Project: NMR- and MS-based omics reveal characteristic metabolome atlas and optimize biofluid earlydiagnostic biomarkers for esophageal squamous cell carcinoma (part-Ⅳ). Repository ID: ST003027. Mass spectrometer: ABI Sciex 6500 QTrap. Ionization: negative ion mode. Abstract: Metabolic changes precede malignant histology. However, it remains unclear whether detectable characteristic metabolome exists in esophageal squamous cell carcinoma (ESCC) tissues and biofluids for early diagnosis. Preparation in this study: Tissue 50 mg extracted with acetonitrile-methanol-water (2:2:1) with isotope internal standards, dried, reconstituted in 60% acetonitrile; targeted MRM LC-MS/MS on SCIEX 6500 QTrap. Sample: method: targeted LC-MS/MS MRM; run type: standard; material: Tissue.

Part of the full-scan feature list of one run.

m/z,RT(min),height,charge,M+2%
259.210,0.13,3.1e4,-,-
77.200,0.43,4.5e2,-,-
375.300,0.96,2.8e4,-,-
77.200,1.07,6.0e2,-,-
227.201,1.20,2.2e5,-,-
317.200,1.71,9.4e2,-,-
101.300,1.87,6.4e2,-,-
101.300,2.11,7.5e2,-,-
375.300,2.33,1.5e4,-,-
107.050,3.43,5.7e3,-,-
101.300,3.45,6.4e2,-,-
91.050,3.47,4.5e3,-,-
91.050,3.69,1.9e3,-,-
267.200,4.08,6.7e2,-,-
91.050,4.25,3.2e3,-,-
107.050,4.25,2.0e3,-,-
88.971,4.52,3.8e1,-,-
167.034,4.56,3.9e4,-,-
71.030,4.62,5.7e3,-,-
91.050,4.71,2.6e3,-,-
71.030,4.82,3.0e3,-,-
88.971,4.92,3.8e1,-,-
88.970,5.29,1.8e2,-,-
121.060,5.38,7.3e3,-,-
71.030,5.56,5.7e3,-,-
88.971,5.57,1.9e2,-,-
121.060,5.81,1.1e4,-,-
88.971,5.92,9.1e1,-,-
88.971,6.01,1.7e2,-,-
71.030,6.04,6.0e3,-,-
67.020,6.43,4.0e3,-,-
121.060,6.64,5.3e3,-,-
121.060,6.87,7.7e3,-,-
88.970,7.04,2.8e2,-,-
88.970,7.65,3.1e2,-,-
88.970,7.90,4.0e2,-,-
88.961,7.93,2.3e2,-,-
88.961,7.93,2.0e2,-,-
88.970,8.37,5.4e2,-,-
88.962,8.44,2.0e2,-,-
88.961,8.50,1.7e2,-,-
88.961,8.64,2.3e2,-,-
88.960,8.83,1.9e2,-,-
88.961,8.85,2.5e2,-,-
88.961,9.00,1.4e2,-,-
88.960,9.02,2.6e2,-,-
88.962,9.14,2.0e2,-,-
88.960,9.16,1.8e2,-,-
88.961,9.19,2.1e2,-,-
88.960,9.32,2.2e2,-,-
88.960,9.32,2.1e2,-,-
88.961,9.34,1.7e2,-,-
88.960,9.60,3.2e2,-,-
88.961,9.63,2.8e2,-,-
167.033,9.73,5.7e4,-,-
88.960,9.74,3.7e2,-,-
88.960,9.76,4.7e2,-,-
88.960,9.80,3.5e2,-,-
88.960,9.85,3.5e2,-,-
88.960,9.86,4.4e2,-,-
88.961,9.90,4.5e2,-,-
88.961,9.90,2.5e2,-,-
88.960,10.00,5.7e2,-,-
88.960,10.06,3.7e2,-,-
88.961,10.07,3.6e2,-,-
88.960,10.20,4.0e2,-,-
88.961,10.26,3.2e2,-,-
88.960,10.27,3.2e2,-,-
88.961,10.37,1.7e2,-,-
88.961,10.40,2.0e2,-,-
88.960,10.54,2.5e2,-,-
88.960,10.81,1.5e2,-,-
88.960,10.94,9.9e1,-,-
88.960,10.95,1.7e2,-,-
71.040,11.04,3.9e2,-,-
221.081,11.25,1.2e2,-,-
71.040,11.32,4.9e2,-,-
221.081,11.38,1.6e2,-,-
221.081,11.60,6.1e1,-,-
221.081,11.77,1.0e2,-,-
179.081,11.84,8.8e2,-,-
160.981,11.84,3.6e2,-,-
179.081,11.86,6.5e2,-,-
71.040,11.87,6.1e2,-,-
160.980,11.89,6.1e2,-,-
179.080,12.24,3.6e2,-,-
221.081,12.31,1.1e2,-,-
71.040,12.56,4.1e2,-,-
160.980,12.58,2.2e2,-,-
160.981,12.59,5.0e2,-,-
179.081,12.61,3.4e2,-,-
221.081,12.66,1.0e2,-,-
160.980,12.69,5.1e2,-,-
221.080,12.69,2.1e2,-,-
160.981,12.91,2.2e2,-,-
179.080,12.99,5.9e2,-,-
160.980,13.03,2.6e2,-,-
179.080,13.38,3.6e2,-,-
160.980,13.44,2.2e2,-,-
221.080,14.04,1.6e2,-,-
221.120,14.14,1.9e2,-,-
102.050,14.16,1.8e3,-,-
102.050,14.55,3.2e3,-,-
243.027,14.95,2.8e4,-,-
341.080,15.62,2.8e2,-,-
85.060,16.06,7.4e2,-,-
85.060,16.73,9.2e2,-,-
85.060,17.14,1.1e3,-,-
85.060,17.37,9.2e2,-,-
